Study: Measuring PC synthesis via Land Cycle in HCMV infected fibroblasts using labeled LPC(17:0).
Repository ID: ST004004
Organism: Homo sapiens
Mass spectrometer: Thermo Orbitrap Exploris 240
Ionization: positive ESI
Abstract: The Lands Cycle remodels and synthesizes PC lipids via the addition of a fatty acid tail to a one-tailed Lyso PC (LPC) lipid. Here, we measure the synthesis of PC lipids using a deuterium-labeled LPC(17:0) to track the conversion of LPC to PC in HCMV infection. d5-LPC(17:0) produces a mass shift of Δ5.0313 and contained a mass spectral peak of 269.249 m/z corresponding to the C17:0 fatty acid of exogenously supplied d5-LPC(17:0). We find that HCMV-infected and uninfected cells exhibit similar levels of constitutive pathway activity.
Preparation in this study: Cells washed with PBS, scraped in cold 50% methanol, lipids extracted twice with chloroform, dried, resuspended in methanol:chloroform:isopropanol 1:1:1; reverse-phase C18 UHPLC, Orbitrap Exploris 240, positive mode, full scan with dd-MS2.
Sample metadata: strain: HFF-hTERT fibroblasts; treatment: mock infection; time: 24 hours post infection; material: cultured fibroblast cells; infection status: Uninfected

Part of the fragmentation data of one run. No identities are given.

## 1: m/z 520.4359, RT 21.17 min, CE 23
(72.253,908)
(87.784,812)
(106.185,808)
(123.160,761)
(156.208,832)
(157.581,848)
(226.400,774)
(243.153,818)
(416.037,1000)

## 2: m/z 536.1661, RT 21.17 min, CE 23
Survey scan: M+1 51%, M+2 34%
(87.867,246)
(127.008,286)
(133.127,266)
(180.995,259)
(281.051,604)
(299.062,1000)
(379.183,246)
(415.036,647)
(503.108,885)

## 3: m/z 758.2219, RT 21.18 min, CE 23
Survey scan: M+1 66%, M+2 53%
(221.084,146)
(239.095,195)
(281.051,359)
(299.062,1000)
(341.019,113)
(355.070,444)
(359.028,338)
(415.037,421)
(429.089,584)
(503.108,514)

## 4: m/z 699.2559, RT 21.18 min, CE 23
(92.974,104)
(102.128,1000)
(221.085,128)
(224.197,108)
(239.094,127)
(339.812,100)
(370.124,131)
(397.330,128)
(509.454,226)
(537.486,191)

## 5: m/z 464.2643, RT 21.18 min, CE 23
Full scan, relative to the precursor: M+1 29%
(73.105,549)
(177.114,545)
(178.868,568)
(202.065,1000)
(252.184,583)
(259.711,646)
(266.882,547)
(352.108,584)

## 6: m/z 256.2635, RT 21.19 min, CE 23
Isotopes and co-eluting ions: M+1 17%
(256.186,11)
(256.263,1000)

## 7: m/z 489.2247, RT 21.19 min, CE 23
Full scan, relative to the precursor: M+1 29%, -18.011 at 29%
(70.992,6)
(109.081,5)
(213.224,6)
(218.019,5)
(326.779,5)
(377.188,7)
(386.043,6)
(433.251,15)
(489.225,1000)

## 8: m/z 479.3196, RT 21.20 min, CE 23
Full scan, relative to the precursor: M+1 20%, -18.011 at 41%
(94.130,1000)
(94.956,972)
(200.771,973)
(227.231,910)
(451.536,998)

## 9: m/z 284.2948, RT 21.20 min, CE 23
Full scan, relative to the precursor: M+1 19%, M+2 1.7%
(284.295,1000)

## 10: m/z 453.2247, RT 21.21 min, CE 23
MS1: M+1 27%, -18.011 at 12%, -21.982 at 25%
(71.086,39)
(78.941,24)
(81.070,49)
(127.112,36)
(133.086,29)
(155.143,50)
(183.174,44)
(327.392,22)
(328.367,24)
(453.225,1000)

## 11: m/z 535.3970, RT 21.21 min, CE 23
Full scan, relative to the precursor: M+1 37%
(179.840,12)
(188.940,13)
(204.125,12)
(207.114,13)
(281.051,17)
(299.062,34)
(399.177,23)
(415.036,19)
(503.107,13)
(535.396,1000)

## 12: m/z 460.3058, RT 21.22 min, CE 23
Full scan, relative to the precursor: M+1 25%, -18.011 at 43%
(67.914,841)
(115.922,831)
(132.977,964)
(200.073,948)
(214.758,787)
(319.093,985)
(349.396,1000)

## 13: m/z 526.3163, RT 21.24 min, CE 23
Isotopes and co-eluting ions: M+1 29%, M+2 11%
(107.967,166)
(117.932,80)
(282.833,83)
(327.201,280)
(389.898,92)
(441.224,1000)
(448.369,82)
(484.815,77)

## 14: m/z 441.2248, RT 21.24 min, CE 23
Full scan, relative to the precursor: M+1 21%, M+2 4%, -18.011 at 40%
(441.191,51)
(441.224,1000)
(441.298,62)

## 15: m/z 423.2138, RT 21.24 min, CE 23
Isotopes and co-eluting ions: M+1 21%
(71.086,10)
(89.060,10)
(106.137,8)
(133.086,16)
(172.094,8)
(177.113,9)
(210.932,8)
(333.096,7)
(363.790,12)
(423.214,1000)

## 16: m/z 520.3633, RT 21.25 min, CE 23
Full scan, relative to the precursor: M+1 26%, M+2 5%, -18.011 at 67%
(55.903,608)
(90.977,852)
(186.970,663)
(299.062,1000)
(351.012,692)
(352.249,648)
(386.091,729)
(412.804,669)
(451.401,699)
(473.205,667)

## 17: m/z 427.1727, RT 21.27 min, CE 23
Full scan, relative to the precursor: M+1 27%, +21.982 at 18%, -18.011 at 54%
(132.062,11)
(144.015,10)
(147.080,10)
(156.147,10)
(328.027,10)
(427.172,1000)

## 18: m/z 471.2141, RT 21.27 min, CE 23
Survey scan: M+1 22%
(52.072,20)
(55.082,16)
(229.055,18)
(353.743,16)
(471.214,1000)

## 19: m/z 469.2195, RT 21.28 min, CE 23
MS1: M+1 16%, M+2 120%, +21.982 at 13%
(50.930,20)
(119.853,20)
(127.110,18)
(147.995,21)
(190.196,22)
(219.996,19)
(236.089,18)
(469.220,1000)

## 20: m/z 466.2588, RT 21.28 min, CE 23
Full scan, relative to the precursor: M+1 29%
(65.088,349)
(66.954,382)
(87.997,461)
(107.967,743)
(128.861,425)
(139.159,415)
(230.128,418)
(381.169,1000)

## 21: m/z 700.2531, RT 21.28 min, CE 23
(102.128,1000)
(107.062,489)
(113.054,466)
(221.084,773)
(239.095,899)
(279.935,520)
(602.917,557)

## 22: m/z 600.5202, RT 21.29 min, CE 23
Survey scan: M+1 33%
(111.932,689)
(152.810,729)
(415.254,1000)
(447.370,825)

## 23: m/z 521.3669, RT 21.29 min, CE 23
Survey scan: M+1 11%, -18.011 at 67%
(93.096,647)
(96.874,761)
(163.943,606)
(209.820,677)
(277.102,612)
(310.074,669)
(354.399,738)
(405.976,773)
(453.226,1000)
(466.344,776)

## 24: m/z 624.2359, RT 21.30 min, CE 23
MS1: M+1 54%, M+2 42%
(136.859,396)
(178.827,378)
(217.888,392)
(220.087,390)
(221.084,512)
(239.095,538)
(295.103,1000)
(320.023,390)
(357.976,495)
(369.122,757)

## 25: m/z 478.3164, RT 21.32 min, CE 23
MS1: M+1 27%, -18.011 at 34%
(115.142,833)
(163.068,863)
(167.982,1000)
(329.763,891)
(336.158,987)

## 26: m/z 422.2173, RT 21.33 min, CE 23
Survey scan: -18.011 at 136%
(57.563,871)
(65.262,946)
(67.471,929)
(75.256,769)
(82.360,973)
(114.309,894)
(116.833,889)
(221.006,1000)
(268.534,965)
(291.401,884)

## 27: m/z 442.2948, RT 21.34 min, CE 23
(78.907,213)
(79.108,212)
(85.871,191)
(92.018,196)
(101.126,215)
(180.093,207)
(308.210,198)
(442.299,1000)

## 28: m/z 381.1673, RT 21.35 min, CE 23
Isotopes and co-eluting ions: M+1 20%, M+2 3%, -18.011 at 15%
(380.352,11)
(381.167,1000)
(381.298,76)
(381.355,14)

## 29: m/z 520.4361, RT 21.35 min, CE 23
(63.347,976)
(64.320,951)
(73.868,771)
(84.398,733)
(101.654,856)
(116.734,855)
(161.232,1000)
(475.784,831)

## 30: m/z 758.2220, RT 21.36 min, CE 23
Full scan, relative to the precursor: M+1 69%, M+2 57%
(221.085,162)
(239.095,219)
(281.051,404)
(299.062,1000)
(341.018,133)
(355.070,456)
(359.029,342)
(415.037,461)
(429.088,660)
(503.107,584)

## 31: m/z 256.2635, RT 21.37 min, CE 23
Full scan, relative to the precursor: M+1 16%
(256.186,9)
(256.263,1000)

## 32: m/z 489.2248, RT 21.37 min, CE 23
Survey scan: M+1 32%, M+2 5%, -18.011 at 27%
(52.965,6)
(72.037,5)
(72.903,6)
(377.189,9)
(390.045,5)
(400.985,6)
(433.251,13)
(489.224,1000)

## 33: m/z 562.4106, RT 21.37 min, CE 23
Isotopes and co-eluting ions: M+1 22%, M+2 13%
(98.867,907)
(116.899,974)
(170.871,897)
(226.826,823)
(257.221,837)
(419.311,988)
(542.801,1000)

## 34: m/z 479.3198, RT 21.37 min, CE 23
(55.495,735)
(56.498,861)
(71.702,819)
(87.917,919)
(89.792,801)
(394.763,1000)

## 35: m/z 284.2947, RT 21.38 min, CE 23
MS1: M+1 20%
(284.295,1000)

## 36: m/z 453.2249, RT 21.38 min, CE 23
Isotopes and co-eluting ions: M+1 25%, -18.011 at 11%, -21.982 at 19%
(57.070,29)
(81.070,63)
(89.060,27)
(95.085,28)
(127.112,23)
(155.143,46)
(183.174,31)
(243.818,22)
(287.698,21)
(453.224,1000)

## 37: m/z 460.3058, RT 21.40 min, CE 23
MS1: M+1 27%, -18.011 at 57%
(65.062,818)
(92.893,881)
(167.999,995)
(343.296,1000)
(392.098,869)

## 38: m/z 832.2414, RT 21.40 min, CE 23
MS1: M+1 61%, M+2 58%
(202.089,92)
(221.085,152)
(239.096,122)
(281.051,126)
(295.105,89)
(299.062,293)
(355.070,1000)
(415.037,208)
(429.090,140)
(503.109,88)

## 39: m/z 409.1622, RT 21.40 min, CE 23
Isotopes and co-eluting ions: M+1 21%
(57.978,21)
(67.047,22)
(79.953,21)
(137.839,21)
(318.791,65)
(336.802,31)
(409.162,1000)

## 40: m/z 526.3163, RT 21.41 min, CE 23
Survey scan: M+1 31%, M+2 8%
(102.893,95)
(107.967,253)
(117.901,99)
(133.086,112)
(326.342,94)
(327.202,195)
(333.811,110)
(366.849,104)
(441.225,1000)
(478.520,102)

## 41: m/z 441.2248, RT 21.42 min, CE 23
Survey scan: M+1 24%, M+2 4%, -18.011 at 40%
(441.191,47)
(441.224,1000)
(441.298,66)

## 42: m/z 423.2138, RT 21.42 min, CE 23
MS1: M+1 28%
(58.057,7)
(82.074,7)
(89.060,12)
(260.924,8)
(363.789,13)
(366.863,10)
(395.135,11)
(423.214,1000)

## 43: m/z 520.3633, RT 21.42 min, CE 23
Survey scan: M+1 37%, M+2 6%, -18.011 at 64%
(67.090,1000)
(68.423,887)
(68.613,964)
(77.329,914)
(97.706,863)
(431.633,818)
(450.000,922)

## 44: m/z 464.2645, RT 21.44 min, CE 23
(60.487,825)
(63.369,847)
(63.487,835)
(66.846,818)
(68.496,1000)
(72.516,833)
(78.720,870)
(132.880,812)
(150.815,838)
(197.526,875)

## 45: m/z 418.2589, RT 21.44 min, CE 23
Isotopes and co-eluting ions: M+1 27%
(152.916,840)
(155.948,912)
(248.210,808)
(307.973,810)
(320.893,868)
(370.658,995)
(391.068,1000)

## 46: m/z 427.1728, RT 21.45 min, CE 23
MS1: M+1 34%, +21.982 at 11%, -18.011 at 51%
(133.124,12)
(214.818,11)
(269.140,10)
(307.103,11)
(333.957,13)
(427.173,1000)

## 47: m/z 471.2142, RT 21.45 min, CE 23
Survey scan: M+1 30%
(86.068,18)
(222.874,19)
(236.224,21)
(269.753,20)
(273.263,21)
(427.878,21)
(471.214,1000)

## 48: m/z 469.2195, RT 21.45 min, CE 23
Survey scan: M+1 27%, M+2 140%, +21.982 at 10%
(173.126,26)
(308.711,23)
(458.765,27)
(469.220,1000)

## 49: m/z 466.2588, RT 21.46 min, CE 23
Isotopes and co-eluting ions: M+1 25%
(63.080,466)
(85.902,458)
(92.026,453)
(107.967,662)
(117.107,433)
(356.855,415)
(371.898,439)
(381.167,1000)

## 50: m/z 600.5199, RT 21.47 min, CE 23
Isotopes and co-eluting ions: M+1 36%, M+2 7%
(98.073,913)
(113.869,854)
(130.127,860)
(133.086,954)
(191.158,915)
(264.771,967)
(475.338,1000)
(485.142,918)

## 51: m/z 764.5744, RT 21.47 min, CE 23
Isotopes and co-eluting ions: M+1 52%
(81.076,47)
(88.078,47)
(102.128,1000)
(132.175,49)
(140.868,51)
(190.003,67)
(285.695,55)
(443.318,52)
(607.388,127)
(663.453,201)

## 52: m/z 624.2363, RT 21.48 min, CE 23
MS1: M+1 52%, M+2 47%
(221.084,490)
(239.095,634)
(295.104,1000)
(349.755,502)
(369.122,422)
(370.741,391)
(386.180,414)
(432.194,398)
(552.819,414)

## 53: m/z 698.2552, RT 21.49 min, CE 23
(102.128,1000)
(221.084,332)
(225.043,157)
(239.095,447)
(295.102,563)
(369.122,434)
(397.329,158)
(481.424,139)
(509.457,286)
(537.487,133)

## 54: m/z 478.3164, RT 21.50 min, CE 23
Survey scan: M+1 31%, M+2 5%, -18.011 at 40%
(67.982,899)
(80.040,918)
(126.044,844)
(126.055,693)
(199.920,1000)
(213.915,818)
(475.047,934)

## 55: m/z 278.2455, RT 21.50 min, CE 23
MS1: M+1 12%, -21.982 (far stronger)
(82.967,197)
(84.026,191)
(149.023,330)
(278.245,1000)

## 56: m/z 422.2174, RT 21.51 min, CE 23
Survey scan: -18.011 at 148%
(89.045,646)
(95.129,653)
(123.971,684)
(209.117,683)
(254.983,609)
(363.792,1000)
(376.657,590)

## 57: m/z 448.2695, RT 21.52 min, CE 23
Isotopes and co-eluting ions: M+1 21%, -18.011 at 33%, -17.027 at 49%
(53.025,958)
(72.988,921)
(112.918,895)
(210.846,1000)
(215.976,926)
(286.825,902)
(326.715,946)
(399.999,879)

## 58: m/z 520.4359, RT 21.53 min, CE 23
(116.940,843)
(194.091,717)
(204.020,949)
(220.258,1000)
(266.218,780)
(298.939,797)
(299.063,924)
(383.280,901)
(425.834,797)

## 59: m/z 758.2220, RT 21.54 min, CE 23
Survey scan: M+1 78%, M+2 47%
(149.045,106)
(239.094,196)
(281.051,317)
(299.062,1000)
(341.018,100)
(355.070,451)
(359.029,378)
(415.037,417)
(429.089,491)
(503.108,460)

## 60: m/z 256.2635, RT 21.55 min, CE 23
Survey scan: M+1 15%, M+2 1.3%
(256.186,10)
(256.263,1000)

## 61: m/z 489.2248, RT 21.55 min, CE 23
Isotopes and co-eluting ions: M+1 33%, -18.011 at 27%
(137.976,5)
(188.000,5)
(195.916,5)
(405.362,6)
(418.993,6)
(433.248,12)
(489.225,1000)

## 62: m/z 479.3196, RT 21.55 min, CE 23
(109.074,818)
(118.868,831)
(129.077,1000)
(131.023,741)
(190.805,769)
(257.727,780)
(261.712,765)
(344.882,708)
(370.939,815)
(443.154,730)

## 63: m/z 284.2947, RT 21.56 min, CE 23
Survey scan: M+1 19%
(284.294,1000)

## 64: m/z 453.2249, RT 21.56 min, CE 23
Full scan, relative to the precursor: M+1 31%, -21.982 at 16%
(57.070,36)
(81.070,61)
(89.060,32)
(109.101,36)
(155.143,47)
(183.175,29)
(237.876,25)
(453.225,1000)

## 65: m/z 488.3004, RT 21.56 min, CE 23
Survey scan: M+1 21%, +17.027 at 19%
(85.948,896)
(151.170,904)
(162.094,1000)
(194.993,801)
(268.076,892)

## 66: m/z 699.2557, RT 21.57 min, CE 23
(102.128,1000)
(221.084,170)
(295.103,159)
(369.123,138)
(397.331,200)
(454.507,122)
(481.424,126)
(509.457,303)
(537.487,203)
(538.491,127)

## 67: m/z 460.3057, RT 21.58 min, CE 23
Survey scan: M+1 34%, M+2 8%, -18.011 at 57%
(65.003,714)
(69.100,689)
(107.900,825)
(125.924,807)
(398.210,883)
(460.306,1000)

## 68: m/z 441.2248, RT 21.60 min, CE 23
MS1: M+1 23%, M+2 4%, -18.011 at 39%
(441.191,48)
(441.224,1000)
(441.298,54)

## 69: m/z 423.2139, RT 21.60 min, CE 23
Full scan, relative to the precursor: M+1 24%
(89.060,19)
(133.086,15)
(289.338,7)
(423.214,1000)

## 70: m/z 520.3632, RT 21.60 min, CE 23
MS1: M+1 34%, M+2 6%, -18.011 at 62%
(61.257,589)
(95.562,686)
(112.566,602)
(127.262,604)
(171.287,685)
(246.294,651)
(268.507,668)
(300.062,1000)

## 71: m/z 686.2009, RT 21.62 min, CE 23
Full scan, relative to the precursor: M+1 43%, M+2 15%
(239.095,194)
(355.070,324)
(356.070,214)
(357.068,284)
(359.028,163)
(361.026,308)
(429.089,500)
(430.090,341)
(431.087,1000)
(686.201,124)

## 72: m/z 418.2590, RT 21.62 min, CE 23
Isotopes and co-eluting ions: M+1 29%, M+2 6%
(103.127,468)
(109.862,511)
(118.068,439)
(254.804,449)
(280.874,479)
(418.259,1000)

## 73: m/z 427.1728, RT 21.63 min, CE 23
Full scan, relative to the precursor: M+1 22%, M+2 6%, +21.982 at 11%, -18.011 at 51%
(64.968,11)
(107.050,10)
(185.906,12)
(409.307,12)
(427.173,1000)

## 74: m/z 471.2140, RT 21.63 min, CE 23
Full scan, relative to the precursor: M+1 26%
(56.016,19)
(131.903,20)
(249.837,20)
(258.171,22)
(315.173,21)
(406.189,23)
(471.214,1000)

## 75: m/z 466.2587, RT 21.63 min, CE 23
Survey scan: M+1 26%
(70.045,566)
(107.967,983)
(360.391,678)
(381.167,1000)
(404.659,637)

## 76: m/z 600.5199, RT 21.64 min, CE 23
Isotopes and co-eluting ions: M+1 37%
(133.086,1000)
(186.940,608)
(189.204,681)
(251.128,588)
(555.387,671)

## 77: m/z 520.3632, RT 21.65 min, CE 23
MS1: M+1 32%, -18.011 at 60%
(82.078,557)
(84.901,527)
(206.007,500)
(338.919,573)
(354.817,664)
(453.225,1000)

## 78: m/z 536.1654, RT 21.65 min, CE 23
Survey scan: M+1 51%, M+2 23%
(149.045,227)
(199.079,233)
(243.197,275)
(281.050,464)
(299.061,1000)
(313.158,232)
(371.930,227)
(394.691,235)
(415.037,454)
(503.109,289)

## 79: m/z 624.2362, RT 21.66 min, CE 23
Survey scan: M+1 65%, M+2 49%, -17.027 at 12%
(126.999,691)
(208.806,610)
(221.084,1000)
(239.096,804)
(299.061,796)
(471.480,748)
(478.695,613)

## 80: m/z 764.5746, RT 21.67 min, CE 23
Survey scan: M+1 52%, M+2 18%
(85.036,48)
(102.128,1000)
(202.066,99)
(202.089,102)
(370.324,48)
(481.787,58)
(607.390,130)
(648.493,64)
(663.454,200)

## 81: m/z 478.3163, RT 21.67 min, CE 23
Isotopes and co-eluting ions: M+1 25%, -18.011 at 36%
(83.932,825)
(219.018,824)
(315.072,933)
(404.480,1000)

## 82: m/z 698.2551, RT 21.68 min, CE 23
(102.128,1000)
(221.084,400)
(239.095,439)
(295.103,369)
(299.061,212)
(369.122,467)
(397.334,208)
(463.158,168)
(509.459,268)
(537.489,217)

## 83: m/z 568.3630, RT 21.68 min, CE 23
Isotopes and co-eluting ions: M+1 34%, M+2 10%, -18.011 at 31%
(109.976,207)
(385.991,293)
(406.077,229)
(483.271,1000)

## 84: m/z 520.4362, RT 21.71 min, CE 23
(90.955,854)
(188.948,829)
(300.059,1000)
(407.055,817)

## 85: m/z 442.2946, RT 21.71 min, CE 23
(56.001,956)
(57.016,1000)
(391.287,982)

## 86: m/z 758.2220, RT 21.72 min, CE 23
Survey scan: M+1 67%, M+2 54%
(149.045,142)
(221.084,180)
(239.095,166)
(281.051,374)
(299.062,1000)
(355.070,450)
(359.028,303)
(415.036,407)
(429.088,656)
(503.107,584)

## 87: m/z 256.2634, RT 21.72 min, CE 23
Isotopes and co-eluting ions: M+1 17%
(256.046,5)
(256.186,11)
(256.263,1000)

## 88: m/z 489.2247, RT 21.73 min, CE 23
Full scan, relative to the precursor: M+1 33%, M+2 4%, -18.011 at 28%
(63.011,5)
(187.016,5)
(377.188,7)
(418.995,8)
(433.250,13)
(440.493,6)
(489.225,1000)

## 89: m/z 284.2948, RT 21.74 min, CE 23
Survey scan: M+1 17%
(284.295,1000)

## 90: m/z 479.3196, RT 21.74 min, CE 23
(174.962,858)
(199.949,868)
(282.828,1000)
(292.711,861)

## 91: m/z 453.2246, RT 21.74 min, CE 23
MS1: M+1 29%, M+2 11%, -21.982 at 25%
(52.059,23)
(71.085,45)
(81.070,68)
(95.085,31)
(127.112,36)
(133.086,33)
(137.133,25)
(155.143,46)
(287.119,27)
(453.224,1000)

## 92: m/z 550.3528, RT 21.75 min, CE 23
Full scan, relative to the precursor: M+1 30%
(76.082,988)
(95.023,982)
(103.089,921)
(141.100,1000)
(238.244,873)
(293.950,996)
(543.813,931)

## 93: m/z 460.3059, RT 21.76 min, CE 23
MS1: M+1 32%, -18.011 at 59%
(50.093,939)
(50.410,919)
(71.365,851)
(71.445,860)
(86.662,823)
(151.696,801)
(194.759,845)
(230.011,905)
(280.323,1000)
(373.905,841)

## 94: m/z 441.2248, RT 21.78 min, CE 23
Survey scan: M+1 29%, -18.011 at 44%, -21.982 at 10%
(441.224,1000)
(441.297,65)

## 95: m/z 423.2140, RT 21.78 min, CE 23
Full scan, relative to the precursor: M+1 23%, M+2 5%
(74.099,9)
(89.060,23)
(132.006,8)
(173.948,10)
(213.983,9)
(411.946,9)
(423.214,1000)

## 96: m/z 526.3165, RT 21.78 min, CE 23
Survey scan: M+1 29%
(102.087,109)
(107.967,141)
(127.827,107)
(154.144,110)
(327.201,439)
(327.959,115)
(439.370,112)
(441.225,1000)

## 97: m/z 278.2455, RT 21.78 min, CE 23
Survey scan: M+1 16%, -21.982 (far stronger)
(54.047,98)
(96.108,104)
(101.040,106)
(104.102,102)
(149.024,193)
(205.858,113)
(278.245,1000)

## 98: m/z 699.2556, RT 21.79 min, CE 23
(102.128,1000)
(221.085,124)
(239.095,103)
(296.103,109)
(369.121,107)
(397.331,140)
(481.424,143)
(509.457,162)
(510.463,113)
(537.489,216)

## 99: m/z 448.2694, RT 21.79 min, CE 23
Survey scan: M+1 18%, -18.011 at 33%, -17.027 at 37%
(154.997,846)
(173.793,856)
(214.136,1000)
(314.209,786)

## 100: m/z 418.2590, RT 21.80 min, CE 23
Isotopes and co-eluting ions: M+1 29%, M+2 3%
(73.895,809)
(97.108,784)
(295.747,776)
(327.156,1000)
(366.163,802)
(418.259,998)

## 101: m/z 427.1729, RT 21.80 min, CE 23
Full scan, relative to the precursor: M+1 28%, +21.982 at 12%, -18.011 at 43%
(55.903,12)
(104.041,11)
(206.096,11)
(262.062,11)
(386.348,12)
(401.806,12)
(427.172,1000)

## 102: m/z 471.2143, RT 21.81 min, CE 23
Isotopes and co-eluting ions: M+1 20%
(83.025,19)
(258.317,18)
(471.214,1000)

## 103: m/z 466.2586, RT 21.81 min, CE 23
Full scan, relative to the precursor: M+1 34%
(58.916,408)
(70.028,391)
(107.967,647)
(132.870,417)
(135.042,383)
(140.984,414)
(184.133,391)
(195.016,426)
(294.307,397)
(381.167,1000)

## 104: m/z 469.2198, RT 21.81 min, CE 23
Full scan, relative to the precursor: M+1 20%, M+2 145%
(97.038,24)
(103.991,27)
(129.098,24)
(329.726,26)
(407.223,25)
(469.220,1000)

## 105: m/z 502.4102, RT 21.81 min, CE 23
(71.071,334)
(132.854,289)
(299.062,933)
(299.860,334)
(359.030,276)
(415.037,1000)
(453.379,319)

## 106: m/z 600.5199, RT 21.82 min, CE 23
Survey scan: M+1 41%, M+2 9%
(89.060,561)
(179.027,425)
(201.053,405)
(253.163,421)
(341.175,481)
(415.254,1000)
(590.156,439)

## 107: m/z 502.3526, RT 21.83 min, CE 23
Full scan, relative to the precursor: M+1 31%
(100.927,270)
(179.927,273)
(264.807,313)
(281.053,414)
(294.282,303)
(299.062,1000)
(340.794,280)
(364.864,307)
(415.040,621)
(482.000,285)

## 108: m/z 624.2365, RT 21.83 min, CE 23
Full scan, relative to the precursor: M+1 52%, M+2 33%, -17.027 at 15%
(92.078,696)
(152.878,702)
(295.105,1000)
(352.900,829)
(405.065,942)
(475.128,877)
(505.029,659)

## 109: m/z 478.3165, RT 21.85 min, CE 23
(59.674,938)
(71.161,1000)
(72.764,953)
(74.773,889)
(108.583,937)
(113.989,878)
(138.514,947)
(162.399,886)
(203.673,927)
(364.312,885)

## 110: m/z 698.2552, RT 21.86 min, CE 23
(102.128,851)
(115.038,299)
(151.913,245)
(221.084,620)
(239.095,433)
(295.104,1000)
(334.656,232)
(369.122,896)
(509.455,503)
(537.490,529)

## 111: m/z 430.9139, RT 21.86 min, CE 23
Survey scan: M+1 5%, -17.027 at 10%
(187.068,101)
(222.280,137)
(226.951,1000)
(361.027,281)
(403.123,129)

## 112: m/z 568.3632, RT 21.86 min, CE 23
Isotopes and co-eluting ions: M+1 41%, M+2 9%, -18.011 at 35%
(72.910,622)
(174.054,713)
(267.739,609)
(346.798,697)
(437.309,662)
(483.272,1000)

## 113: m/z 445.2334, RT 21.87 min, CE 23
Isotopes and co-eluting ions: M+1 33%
(51.063,13)
(107.968,14)
(308.285,15)
(359.028,36)
(377.377,17)
(445.233,1000)

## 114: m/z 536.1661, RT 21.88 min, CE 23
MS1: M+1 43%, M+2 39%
(57.021,219)
(214.808,245)
(281.051,528)
(299.062,1000)
(337.274,200)
(415.036,569)
(421.138,222)
(468.931,210)
(503.107,458)

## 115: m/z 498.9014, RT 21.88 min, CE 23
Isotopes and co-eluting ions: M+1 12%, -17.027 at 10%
(133.086,221)
(177.112,119)
(221.103,121)
(226.952,342)
(267.208,118)
(289.718,132)
(441.226,148)
(475.400,1000)
(481.373,544)
(482.376,156)

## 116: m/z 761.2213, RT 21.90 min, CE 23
(184.073,1000)
(299.062,352)
(300.062,510)
(301.059,354)
(352.898,280)
(356.070,274)
(432.087,337)
(504.107,274)
(505.105,261)
(506.105,296)

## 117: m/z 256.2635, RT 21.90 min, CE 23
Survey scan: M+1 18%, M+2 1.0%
(256.046,6)
(256.186,15)
(256.263,1000)

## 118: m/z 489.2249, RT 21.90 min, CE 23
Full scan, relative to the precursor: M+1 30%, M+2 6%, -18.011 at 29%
(57.081,7)
(74.928,6)
(82.022,6)
(190.002,6)
(232.882,6)
(234.809,6)
(377.186,6)
(400.983,7)
(418.999,8)
(489.224,1000)
